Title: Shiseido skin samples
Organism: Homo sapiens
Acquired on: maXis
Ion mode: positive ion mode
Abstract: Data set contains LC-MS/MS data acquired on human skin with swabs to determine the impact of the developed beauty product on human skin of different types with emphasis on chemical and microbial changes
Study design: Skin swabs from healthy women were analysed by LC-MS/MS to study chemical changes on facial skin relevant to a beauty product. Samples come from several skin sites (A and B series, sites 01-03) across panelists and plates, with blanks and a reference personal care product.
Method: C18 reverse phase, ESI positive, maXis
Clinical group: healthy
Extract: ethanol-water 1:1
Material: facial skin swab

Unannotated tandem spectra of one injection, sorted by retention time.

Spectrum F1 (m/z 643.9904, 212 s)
```
(137.060,83)
(151.044,80)
(152.044,46)
(173.057,42)
(181.043,48)
(313.093,72)
(331.160,44)
(343.153,42)
(393.109,42)
(414.088,45)
(440.141,48)
(524.739,48)
(580.310,60)
(641.011,52)
(641.348,100)
(641.849,61)
(642.238,47)
(642.373,56)
```

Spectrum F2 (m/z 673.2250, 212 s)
```
(177.092,60)
(181.051,100)
(222.116,62)
(247.088,58)
(254.110,60)
(270.156,53)
(283.202,50)
(343.154,56)
(366.929,59)
(377.802,48)
(398.330,50)
(421.250,58)
(459.774,56)
(487.178,46)
(592.716,62)
(641.136,54)
(641.207,50)
(641.336,52)
```

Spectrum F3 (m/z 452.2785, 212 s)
```
(89.059,54)
(103.075,100)
(117.088,31)
(133.083,96)
(147.100,59)
(189.044,48)
(269.923,36)
(272.879,32)
(283.162,45)
(299.135,34)
(335.148,33)
(347.150,52)
(355.392,36)
(432.236,71)
(444.268,42)
(446.250,83)
(449.911,53)
(450.200,32)
```

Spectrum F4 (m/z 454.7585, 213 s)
```
(89.056,76)
(103.076,92)
(133.085,100)
(147.100,75)
(148.085,38)
(188.100,35)
(193.138,36)
(228.011,30)
(271.152,28)
(335.862,26)
(336.005,37)
(359.868,28)
(360.843,33)
(363.192,26)
(400.353,27)
(443.776,67)
(446.264,29)
(446.757,42)
```

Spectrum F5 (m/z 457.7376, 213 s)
```
(111.077,64)
(133.085,100)
(147.101,51)
(177.112,74)
(185.111,68)
(194.121,73)
(233.065,52)
(242.081,50)
(262.115,51)
(305.868,52)
(308.912,71)
(323.122,47)
(326.939,66)
(369.377,59)
(434.746,81)
(438.849,49)
(447.171,54)
(454.763,50)
```

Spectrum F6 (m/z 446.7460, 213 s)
```
(89.060,59)
(103.074,100)
(133.088,20)
(147.099,41)
(173.100,45)
(177.107,17)
(206.120,20)
(210.120,18)
(217.122,23)
(270.919,17)
(280.939,22)
(283.172,19)
(328.886,25)
(333.118,16)
(409.204,19)
(410.875,17)
(439.744,27)
(444.677,18)
```

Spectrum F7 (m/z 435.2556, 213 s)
```
(89.060,72)
(133.083,100)
(177.111,98)
(181.052,53)
(192.025,75)
(221.142,56)
(315.167,52)
(323.879,51)
(337.215,61)
(349.661,71)
(352.363,64)
(359.180,58)
(368.882,71)
(373.150,48)
(386.864,67)
(413.122,48)
(417.116,54)
(433.272,50)
```

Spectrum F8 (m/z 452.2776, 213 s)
```
(87.044,35)
(103.078,64)
(133.083,34)
(147.105,41)
(169.050,43)
(177.109,35)
(207.125,44)
(210.112,36)
(215.074,39)
(250.142,49)
(310.117,37)
(331.123,34)
(351.169,34)
(359.844,34)
(385.085,46)
(431.838,43)
(433.254,42)
(450.241,100)
```

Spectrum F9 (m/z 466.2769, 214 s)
```
(89.057,42)
(103.075,75)
(133.085,100)
(147.100,64)
(151.085,9)
(175.090,8)
(177.112,67)
(195.122,12)
(209.136,8)
(221.134,9)
(235.155,9)
(265.166,18)
(273.846,9)
(283.173,17)
(327.206,15)
(375.193,9)
(410.846,11)
(415.258,8)
```

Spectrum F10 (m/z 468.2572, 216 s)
```
(89.050,43)
(99.044,45)
(103.075,72)
(147.102,100)
(149.102,53)
(177.108,50)
(197.981,44)
(203.047,45)
(239.143,80)
(349.196,42)
(361.362,59)
(401.112,47)
(413.324,41)
(433.896,45)
(447.670,44)
(447.847,45)
(450.223,42)
(468.254,45)
```

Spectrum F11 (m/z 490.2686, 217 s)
```
(89.059,69)
(103.073,83)
(131.068,12)
(133.086,100)
(147.101,50)
(151.085,22)
(166.086,17)
(173.097,14)
(175.097,18)
(177.111,56)
(195.111,17)
(221.137,31)
(225.090,12)
(239.139,27)
(285.874,11)
(319.176,11)
(320.178,11)
(488.306,17)
```

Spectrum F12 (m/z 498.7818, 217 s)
```
(89.058,44)
(103.075,100)
(104.073,35)
(133.082,69)
(149.104,27)
(151.081,25)
(166.097,27)
(177.111,39)
(212.923,31)
(219.113,27)
(243.153,26)
(275.880,25)
(329.037,30)
(368.969,30)
(441.153,80)
(490.284,73)
(496.827,27)
(498.783,82)
```

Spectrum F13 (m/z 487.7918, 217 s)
```
(89.058,33)
(103.076,97)
(131.075,21)
(133.086,100)
(134.086,13)
(147.105,19)
(160.091,17)
(166.092,15)
(174.027,15)
(177.112,75)
(195.113,13)
(205.145,13)
(322.038,13)
(357.880,16)
(415.120,17)
(446.752,14)
(475.950,13)
(485.766,15)
```

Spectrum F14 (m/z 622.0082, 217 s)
```
(133.085,76)
(254.142,33)
(269.937,41)
(289.939,42)
(313.074,33)
(320.082,37)
(393.969,38)
(411.990,40)
(427.817,36)
(429.423,34)
(437.806,33)
(455.999,39)
(475.988,69)
(477.989,59)
(478.986,35)
(504.316,34)
(540.005,100)
(593.348,45)
```

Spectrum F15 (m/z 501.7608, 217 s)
```
(89.059,6)
(103.074,11)
(147.107,6)
(152.061,5)
(153.088,4)
(177.106,5)
(198.071,5)
(280.895,4)
(293.112,4)
(314.857,5)
(405.083,4)
(441.153,100)
(442.150,16)
(443.015,5)
(443.156,5)
(476.139,5)
(498.792,10)
(499.260,5)
```

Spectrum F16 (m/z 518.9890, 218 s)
```
(161.122,39)
(182.052,42)
(242.058,40)
(243.097,46)
(246.054,37)
(300.968,34)
(316.913,42)
(328.693,44)
(356.718,40)
(374.808,44)
(392.085,35)
(419.830,38)
(485.131,40)
(498.485,56)
(507.507,81)
(509.987,37)
(512.296,39)
(516.510,100)
```

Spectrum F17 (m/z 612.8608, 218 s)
```
(133.085,100)
(177.110,44)
(178.104,46)
(193.119,38)
(221.124,40)
(281.073,37)
(344.818,39)
(383.153,42)
(397.248,38)
(410.058,46)
(446.934,38)
(477.318,46)
(519.498,45)
(521.129,41)
(573.722,38)
(580.932,76)
(581.200,40)
(611.358,95)
```

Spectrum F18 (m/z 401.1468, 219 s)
```
(121.066,14)
(167.068,38)
(207.101,14)
(217.086,35)
(247.078,32)
(262.094,18)
(263.070,15)
(289.086,16)
(315.085,42)
(316.091,14)
(326.117,19)
(330.110,50)
(353.100,22)
(365.100,16)
(369.128,17)
(371.142,18)
(383.152,100)
(384.165,22)
```

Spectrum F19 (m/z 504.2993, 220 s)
```
(133.084,5)
(147.112,6)
(156.101,5)
(165.098,4)
(175.070,4)
(215.128,100)
(216.129,11)
(239.139,5)
(297.083,4)
(335.817,4)
(377.079,6)
(403.115,4)
(441.144,7)
(442.151,9)
(465.828,5)
(490.426,4)
(494.662,5)
(502.279,4)
```

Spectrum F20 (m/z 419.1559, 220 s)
```
(107.064,23)
(159.077,25)
(163.042,28)
(167.069,60)
(173.111,27)
(195.092,22)
(205.084,36)
(235.100,28)
(305.179,27)
(315.085,28)
(319.904,29)
(322.863,28)
(328.957,22)
(330.114,100)
(390.368,27)
(401.159,30)
(406.155,22)
(417.343,22)
```

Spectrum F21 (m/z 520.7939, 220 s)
```
(89.056,71)
(103.074,46)
(133.084,36)
(137.054,35)
(147.098,26)
(177.112,30)
(321.097,29)
(418.501,28)
(442.994,28)
(458.154,32)
(465.714,26)
(474.798,26)
(478.409,37)
(498.513,47)
(500.143,26)
(507.502,100)
(508.496,46)
(519.285,45)
```

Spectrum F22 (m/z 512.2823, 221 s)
```
(133.086,59)
(147.099,33)
(167.072,50)
(176.953,27)
(188.106,27)
(225.065,31)
(248.922,36)
(283.171,29)
(384.255,28)
(425.037,29)
(434.271,31)
(439.136,27)
(469.397,28)
(478.184,34)
(479.042,30)
(489.168,31)
(498.490,55)
(507.491,100)
```

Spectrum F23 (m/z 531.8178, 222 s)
```
(103.072,86)
(131.073,32)
(133.079,29)
(135.104,27)
(147.101,100)
(155.111,27)
(177.113,40)
(181.018,32)
(184.997,29)
(188.102,25)
(301.115,26)
(360.888,37)
(361.186,27)
(404.917,29)
(498.475,44)
(511.022,26)
(516.502,25)
(518.585,29)
```

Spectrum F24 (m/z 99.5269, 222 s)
```
(79.019,34)
(88.024,49)
(97.028,100)
```

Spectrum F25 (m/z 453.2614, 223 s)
```
(89.057,69)
(107.070,44)
(133.085,33)
(177.109,68)
(214.059,43)
(221.137,60)
(226.837,38)
(265.159,48)
(281.046,34)
(290.161,42)
(323.924,35)
(331.115,41)
(331.946,35)
(393.025,34)
(423.418,43)
(438.155,41)
(438.230,36)
(451.266,100)
```

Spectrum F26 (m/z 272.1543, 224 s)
```
(88.075,12)
(123.079,3)
(137.093,3)
(165.068,8)
(166.078,4)
(167.083,100)
(168.091,13)
(183.080,11)
(198.938,3)
(199.926,5)
(202.108,3)
(205.036,4)
(205.921,5)
(222.918,3)
(236.946,4)
(248.938,5)
(251.102,5)
```

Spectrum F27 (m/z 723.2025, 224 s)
```
(133.082,52)
(177.112,100)
(229.131,58)
(232.121,57)
(297.213,44)
(314.851,41)
(318.109,43)
(411.144,56)
(431.148,54)
(432.516,46)
(454.930,42)
(471.903,50)
(504.112,57)
(542.684,46)
(579.377,52)
(585.452,41)
(594.673,46)
(646.990,41)
```

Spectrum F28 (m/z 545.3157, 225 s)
```
(133.088,100)
(183.075,48)
(247.938,37)
(275.849,42)
(292.079,45)
(319.121,51)
(345.125,42)
(416.070,44)
(467.016,48)
(468.993,39)
(493.032,43)
(494.580,35)
(495.810,48)
(501.953,39)
(506.892,50)
(524.097,41)
(526.505,50)
(527.255,41)
```

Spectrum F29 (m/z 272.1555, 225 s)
```
(88.074,9)
(88.101,3)
(89.082,3)
(155.015,2)
(155.090,3)
(165.071,6)
(167.085,100)
(168.088,12)
(183.081,9)
(199.104,3)
(202.104,3)
(230.869,2)
(234.947,6)
(235.207,3)
(239.134,3)
(248.823,2)
(249.002,2)
(252.960,4)
```

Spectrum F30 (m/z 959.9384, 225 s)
```
(198.133,59)
(217.091,57)
(239.130,76)
(253.135,86)
(331.116,86)
(360.157,60)
(417.124,52)
(431.169,52)
(442.221,65)
(523.177,59)
(618.327,51)
(759.653,55)
(763.719,100)
(836.669,67)
(875.575,77)
(921.709,92)
(957.529,54)
(958.003,59)
```

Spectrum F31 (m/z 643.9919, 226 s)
```
(167.072,76)
(169.075,71)
(196.945,64)
(197.098,56)
(329.054,57)
(331.127,58)
(370.890,57)
(380.072,60)
(380.803,55)
(383.092,61)
(408.268,56)
(450.092,62)
(499.270,60)
(542.641,56)
(598.736,56)
(605.375,68)
(606.237,100)
(614.156,75)
```

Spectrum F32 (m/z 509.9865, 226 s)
```
(133.082,42)
(144.075,77)
(159.109,45)
(177.110,79)
(202.115,41)
(232.131,77)
(233.074,66)
(233.784,39)
(251.079,59)
(256.863,42)
(501.231,44)
(506.292,43)
(507.340,43)
(507.495,100)
(507.994,38)
(508.172,38)
(508.227,54)
(508.309,41)
```

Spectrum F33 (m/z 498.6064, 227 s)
```
(89.058,61)
(117.091,19)
(124.080,12)
(131.065,12)
(133.085,100)
(142.091,12)
(166.091,15)
(177.112,94)
(179.125,15)
(182.089,12)
(188.103,12)
(222.140,16)
(275.172,11)
(279.815,14)
(283.172,22)
(371.221,12)
(393.215,17)
(459.276,13)
```

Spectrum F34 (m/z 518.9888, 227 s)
```
(133.086,42)
(137.063,56)
(204.069,63)
(249.176,49)
(251.083,45)
(314.151,58)
(333.034,60)
(367.118,42)
(388.956,53)
(394.792,51)
(395.987,60)
(416.954,50)
(498.510,98)
(498.651,51)
(504.413,41)
(507.500,100)
(507.996,57)
(517.280,48)
```

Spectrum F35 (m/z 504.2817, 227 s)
```
(89.057,26)
(133.085,100)
(155.101,34)
(166.093,30)
(177.110,82)
(188.105,54)
(190.092,26)
(199.124,29)
(204.771,35)
(221.140,54)
(327.201,26)
(349.087,34)
(375.208,28)
(392.216,27)
(458.825,61)
(466.102,29)
(466.207,28)
(490.759,38)
```

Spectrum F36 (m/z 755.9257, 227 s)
```
(117.087,100)
(133.083,65)
(177.109,67)
(232.078,66)
(299.173,67)
(327.194,61)
(332.062,54)
(373.304,62)
(398.103,58)
(456.888,59)
(494.010,66)
(494.153,62)
(519.169,72)
(592.347,65)
(656.178,54)
(662.108,51)
(675.459,52)
(747.436,63)
```

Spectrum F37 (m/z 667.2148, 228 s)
```
(209.073,18)
(250.083,16)
(323.126,14)
(361.205,16)
(424.113,13)
(425.122,33)
(426.124,18)
(429.096,14)
(430.830,16)
(431.098,17)
(440.145,100)
(441.151,17)
(453.086,14)
(461.117,13)
(474.958,13)
(508.267,15)
(558.489,14)
(625.406,17)
```

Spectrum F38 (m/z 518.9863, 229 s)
```
(80.052,17)
(89.058,71)
(117.091,23)
(133.082,51)
(177.110,100)
(195.121,21)
(224.865,17)
(227.100,18)
(233.067,27)
(283.179,24)
(298.165,19)
(309.187,17)
(327.201,20)
(349.185,17)
(459.276,22)
(507.491,44)
(516.504,17)
(517.272,26)
```

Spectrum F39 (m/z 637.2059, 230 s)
```
(178.974,27)
(267.078,27)
(271.901,20)
(282.087,21)
(293.140,21)
(425.120,34)
(434.164,21)
(440.141,100)
(441.145,64)
(448.984,25)
(466.826,20)
(491.262,24)
(549.162,23)
(562.642,35)
(605.144,24)
(614.191,32)
(618.311,19)
(635.216,39)
```

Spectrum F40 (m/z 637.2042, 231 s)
```
(195.116,31)
(199.100,28)
(213.129,24)
(247.167,25)
(277.060,26)
(289.302,27)
(349.134,38)
(425.121,27)
(439.133,24)
(440.148,100)
(480.329,34)
(491.569,41)
(493.283,29)
(521.123,36)
(596.935,28)
(606.622,33)
(615.155,25)
(619.194,27)
```

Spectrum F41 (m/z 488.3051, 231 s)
```
(149.130,11)
(199.133,63)
(200.131,14)
(215.089,16)
(215.126,100)
(233.070,24)
(286.824,23)
(323.224,14)
(355.106,21)
(396.057,27)
(406.396,19)
(409.102,13)
(412.951,19)
(414.833,11)
(429.260,14)
(447.992,18)
(459.136,16)
(469.196,19)
```

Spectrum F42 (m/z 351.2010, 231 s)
```
(149.056,51)
(182.102,58)
(193.148,46)
(209.950,75)
(217.177,44)
(221.845,12)
(259.206,27)
(259.249,57)
(275.073,39)
(309.910,51)
(313.883,42)
(331.223,42)
(333.225,51)
(342.132,63)
(349.197,100)
```

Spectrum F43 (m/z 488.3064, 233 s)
```
(173.057,16)
(199.133,100)
(215.125,29)
(254.115,20)
(275.878,18)
(357.165,17)
(358.111,15)
(358.797,20)
(372.195,20)
(404.300,26)
(409.784,17)
(434.862,20)
(451.273,15)
(457.434,19)
(471.152,15)
(477.385,23)
(478.206,28)
(485.279,17)
```

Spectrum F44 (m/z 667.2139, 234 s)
```
(101.062,42)
(145.068,47)
(156.071,44)
(192.076,46)
(205.045,37)
(249.147,46)
(306.825,40)
(342.104,44)
(388.161,46)
(399.035,46)
(399.154,41)
(440.156,100)
(515.628,62)
(524.165,43)
(534.677,40)
(550.329,46)
(629.992,39)
(665.351,51)
```

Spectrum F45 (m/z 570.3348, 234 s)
```
(89.059,100)
(133.083,72)
(166.012,41)
(177.110,82)
(179.106,35)
(233.994,31)
(270.081,31)
(271.171,40)
(300.105,35)
(349.224,39)
(405.119,49)
(419.241,33)
(423.126,33)
(425.139,28)
(470.830,27)
(491.459,46)
(522.191,30)
(550.311,44)
```

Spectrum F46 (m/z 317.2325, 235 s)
```
(163.108,2)
(198.184,100)
(199.188,22)
(241.931,2)
(280.117,2)
```

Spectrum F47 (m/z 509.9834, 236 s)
```
(103.073,21)
(202.160,18)
(265.861,27)
(432.157,19)
(448.499,23)
(451.499,27)
(462.296,20)
(480.503,26)
(483.129,22)
(495.079,20)
(498.490,57)
(503.352,20)
(507.246,25)
(507.385,23)
(507.440,21)
(507.498,100)
(507.588,21)
(508.293,48)
```

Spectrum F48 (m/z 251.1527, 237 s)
```
(98.983,25)
(147.096,9)
(188.923,25)
(198.931,22)
(216.942,52)
(222.943,24)
(225.954,27)
(229.110,5)
(234.955,100)
(248.939,31)
(249.143,16)
```

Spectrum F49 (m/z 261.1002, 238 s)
```
(135.067,19)
(225.142,100)
(259.011,74)
```

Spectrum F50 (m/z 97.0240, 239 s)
```
(87.002,83)
(88.022,100)
(88.520,75)
```

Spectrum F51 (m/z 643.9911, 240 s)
```
(133.086,47)
(165.056,36)
(167.071,73)
(167.109,36)
(177.112,44)
(183.098,36)
(191.072,74)
(209.081,69)
(225.078,57)
(285.114,36)
(297.126,39)
(397.244,38)
(417.152,100)
(433.806,38)
(512.150,40)
(564.668,41)
(642.168,38)
(642.214,52)
```

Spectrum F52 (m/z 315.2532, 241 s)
```
(118.988,7)
(149.056,6)
(150.060,5)
(198.182,5)
(212.199,100)
(212.252,4)
(213.202,19)
(240.900,8)
(242.164,5)
(243.897,7)
(251.042,6)
(297.246,3)
```

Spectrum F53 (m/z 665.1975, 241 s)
```
(93.033,14)
(133.084,19)
(217.046,18)
(247.098,12)
(293.088,11)
(295.080,11)
(305.171,12)
(412.063,12)
(440.143,100)
(441.152,28)
(458.156,19)
(540.482,11)
(542.659,11)
(550.894,12)
(591.760,14)
(628.803,13)
(650.221,16)
(651.350,12)
```

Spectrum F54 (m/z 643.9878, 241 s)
```
(106.045,26)
(167.065,24)
(173.058,32)
(181.046,100)
(191.073,24)
(225.075,54)
(263.089,26)
(279.096,28)
(316.023,24)
(317.105,30)
(331.117,49)
(345.141,23)
(370.107,25)
(384.190,22)
(387.147,24)
(417.153,72)
(516.795,27)
(581.855,27)
```

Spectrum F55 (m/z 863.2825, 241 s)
```
(287.832,64)
(304.096,71)
(307.092,63)
(373.123,68)
(387.125,87)
(479.266,96)
(518.865,61)
(605.670,79)
(636.212,63)
(645.183,82)
(664.177,61)
(689.525,62)
(711.194,99)
(772.124,68)
(831.471,71)
(838.294,73)
(857.775,100)
(861.318,61)
```

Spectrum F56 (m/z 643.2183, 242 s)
```
(167.070,84)
(181.052,62)
(186.066,37)
(191.070,55)
(194.120,34)
(209.081,51)
(317.191,35)
(354.113,37)
(355.089,34)
(359.105,48)
(405.033,35)
(417.153,100)
(418.164,57)
(496.470,33)
(526.325,45)
(548.123,40)
(576.788,33)
(581.514,34)
```

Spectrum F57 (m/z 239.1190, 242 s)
```
(105.029,9)
(131.076,2)
(157.109,9)
(163.075,100)
(164.081,10)
(164.100,12)
(172.979,8)
(211.042,9)
```

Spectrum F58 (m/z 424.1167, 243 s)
```
(177.109,43)
(193.053,45)
(217.013,43)
(221.131,53)
(229.105,53)
(238.191,45)
(268.129,48)
(273.202,45)
(275.044,45)
(281.891,53)
(295.197,44)
(321.087,44)
(360.326,46)
(366.841,54)
(383.116,54)
(386.126,100)
(395.125,57)
(401.122,97)
```

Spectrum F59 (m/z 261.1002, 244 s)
```
(181.020,73)
(199.063,60)
(201.070,69)
(202.013,37)
(202.062,54)
(217.074,63)
(221.927,95)
(227.062,57)
(233.069,74)
(252.054,100)
```

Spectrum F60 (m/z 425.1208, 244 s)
```
(117.098,67)
(133.102,77)
(147.043,81)
(181.051,53)
(189.994,54)
(224.074,67)
(231.131,54)
(243.148,59)
(308.196,90)
(309.900,64)
(355.069,57)
(368.880,54)
(387.061,69)
(395.120,57)
(396.126,81)
(405.995,62)
(419.194,99)
(423.186,100)
```

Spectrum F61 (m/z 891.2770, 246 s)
```
(177.116,60)
(199.082,57)
(205.045,100)
(221.127,58)
(241.131,67)
(343.103,62)
(405.927,56)
(483.252,69)
(562.668,58)
(594.395,79)
(647.669,64)
(662.598,56)
(669.710,67)
(792.751,62)
(816.770,69)
(829.639,62)
(867.276,60)
(874.497,72)
```

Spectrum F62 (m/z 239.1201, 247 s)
```
(105.032,18)
(114.099,12)
(117.089,31)
(143.107,9)
(162.016,12)
(163.076,100)
(164.076,16)
(166.868,12)
(185.066,7)
(188.100,11)
(234.070,2)
(234.952,3)
```

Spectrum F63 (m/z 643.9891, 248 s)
```
(181.989,62)
(192.074,76)
(227.011,71)
(253.084,88)
(263.115,82)
(283.178,91)
(311.083,76)
(331.132,60)
(340.150,66)
(417.156,100)
(495.839,62)
(504.826,62)
(509.141,66)
(522.669,65)
(547.124,72)
(611.209,81)
(618.204,59)
(633.686,63)
```

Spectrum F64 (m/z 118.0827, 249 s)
```
(116.005,20)
(118.084,100)
```

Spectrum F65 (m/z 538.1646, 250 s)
```
(137.058,52)
(149.096,46)
(254.140,47)
(260.029,43)
(309.086,60)
(325.110,56)
(329.670,44)
(347.134,43)
(361.443,47)
(402.937,54)
(445.124,44)
(457.060,43)
(519.504,55)
(527.148,54)
(527.497,45)
(535.196,47)
(535.316,100)
(536.319,44)
```

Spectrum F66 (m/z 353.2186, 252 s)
```
(157.104,65)
(243.871,32)
(244.887,100)
(308.922,63)
(317.210,49)
(334.168,58)
```

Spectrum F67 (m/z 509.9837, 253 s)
```
(89.060,46)
(124.078,42)
(144.074,37)
(148.060,46)
(177.116,47)
(228.916,35)
(258.984,47)
(289.214,46)
(333.279,48)
(374.169,40)
(415.248,38)
(498.492,100)
(498.665,39)
(498.985,39)
(500.815,47)
(507.299,53)
(507.496,70)
(507.988,86)
```

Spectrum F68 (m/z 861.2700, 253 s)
```
(125.071,68)
(133.084,100)
(223.071,57)
(330.202,63)
(386.107,69)
(401.133,65)
(420.146,58)
(437.240,60)
(440.185,59)
(531.484,65)
(541.158,59)
(567.178,81)
(608.192,69)
(691.693,65)
(745.245,67)
(758.490,59)
(794.674,60)
(859.526,89)
```

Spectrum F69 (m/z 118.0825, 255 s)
```
(91.052,24)
(99.480,4)
(115.505,5)
(118.084,100)
```

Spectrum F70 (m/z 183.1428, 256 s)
```
(106.968,3)
(108.955,16)
(111.117,20)
(124.946,16)
(127.930,17)
(138.128,41)
(139.131,26)
(142.961,8)
(147.115,13)
(148.114,18)
(159.979,16)
(162.022,11)
(165.138,37)
(177.979,12)
(183.146,100)
```

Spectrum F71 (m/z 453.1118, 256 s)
```
(107.051,45)
(140.048,43)
(189.035,53)
(217.112,51)
(239.170,45)
(277.145,44)
(284.119,77)
(322.161,70)
(325.325,44)
(328.896,66)
(338.134,60)
(341.139,47)
(374.340,47)
(391.209,44)
(424.124,41)
(439.374,41)
(451.224,53)
(451.263,100)
```

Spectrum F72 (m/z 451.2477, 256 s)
```
(207.141,36)
(215.024,52)
(217.011,32)
(221.098,38)
(224.011,36)
(242.974,36)
(289.135,37)
(307.191,34)
(329.019,33)
(368.244,33)
(370.875,40)
(385.096,44)
(392.105,32)
(432.504,46)
(434.918,39)
(438.129,64)
(448.733,34)
(449.257,100)
```

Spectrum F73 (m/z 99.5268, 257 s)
```
(79.016,41)
(88.023,67)
(90.525,100)
(99.529,68)
```

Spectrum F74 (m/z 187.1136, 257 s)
```
(144.080,9)
(147.948,11)
(170.962,8)
(170.981,4)
(173.112,3)
(181.126,9)
(187.118,100)
```
